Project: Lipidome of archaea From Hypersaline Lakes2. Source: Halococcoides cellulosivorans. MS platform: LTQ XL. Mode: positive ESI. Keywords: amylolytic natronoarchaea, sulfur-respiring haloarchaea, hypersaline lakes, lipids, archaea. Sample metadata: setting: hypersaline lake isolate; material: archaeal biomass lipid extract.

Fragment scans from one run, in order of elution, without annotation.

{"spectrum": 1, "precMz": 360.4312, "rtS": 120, "mz": [205.155,344.147,360.434], "rel_int": [195,48,1000]}

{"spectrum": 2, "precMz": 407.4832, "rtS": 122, "mz": [360.393,361.411,362.458], "rel_int": [1000,241,31]}

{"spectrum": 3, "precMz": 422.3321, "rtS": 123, "mz": [149.106,149.831,167.122,223.189,227.262,239.258,240.286,283.301,285.059,303.263,332.310,345.199,352.292,361.002,363.091,373.812,375.724,385.429,398.405,404.344,405.413,420.409], "rel_int": [165,156,331,109,131,1000,271,161,108,141,356,129,165,401,109,266,380,168,139,274,729,999]}

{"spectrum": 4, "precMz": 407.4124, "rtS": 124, "mz": [360.437,361.464,362.374], "rel_int": [1000,240,29]}

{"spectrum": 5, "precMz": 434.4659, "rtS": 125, "mz": [210.234,211.193,227.131,268.107,297.088,323.306,325.172,373.206,374.162,375.216,386.206,387.279,388.378,389.457,399.418,407.309,414.385,415.334,416.205,417.295,425.102,432.463], "rel_int": [44,18,20,14,26,15,17,38,16,43,31,27,1000,364,14,24,33,53,35,20,14,120]}

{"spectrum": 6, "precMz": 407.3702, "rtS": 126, "mz": [360.383,361.383,362.373], "rel_int": [1000,242,33]}

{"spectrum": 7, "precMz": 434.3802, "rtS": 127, "mz": [210.224,239.113,315.274,357.386,373.354,375.278,388.446,389.434,390.467,392.890,397.908,406.371,415.195,416.344,417.300,432.354], "rel_int": [13,50,11,16,26,43,1000,298,20,23,18,17,115,35,44,47]}

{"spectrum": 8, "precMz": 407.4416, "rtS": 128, "mz": [360.416,361.429,362.428], "rel_int": [1000,237,31]}

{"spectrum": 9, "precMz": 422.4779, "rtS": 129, "mz": [107.037,167.998,239.173,247.289,285.187,291.087,301.047,317.151,337.217,349.145,361.082,362.313,367.205,376.356,377.159,383.406,384.957,394.367,403.341,404.742,405.433,406.458], "rel_int": [223,164,822,127,135,141,122,139,146,135,212,180,141,1000,265,130,496,224,969,875,454,182]}

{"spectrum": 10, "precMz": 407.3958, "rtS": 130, "mz": [162.058,303.346,365.172,389.801,390.445,391.194,405.431], "rel_int": [142,269,248,564,76,1000,511]}

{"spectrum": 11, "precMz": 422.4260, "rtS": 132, "mz": [107.117,170.211,239.234,267.328,285.020,286.103,295.299,316.326,319.320,332.315,334.083,351.832,353.335,356.376,361.304,363.853,385.376,387.188,404.341,405.221,406.411,420.416], "rel_int": [192,98,670,102,89,150,110,134,107,369,119,227,179,91,215,126,185,196,402,769,281,1000]}

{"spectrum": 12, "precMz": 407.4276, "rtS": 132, "mz": [360.429,361.484,362.448], "rel_int": [1000,229,34]}
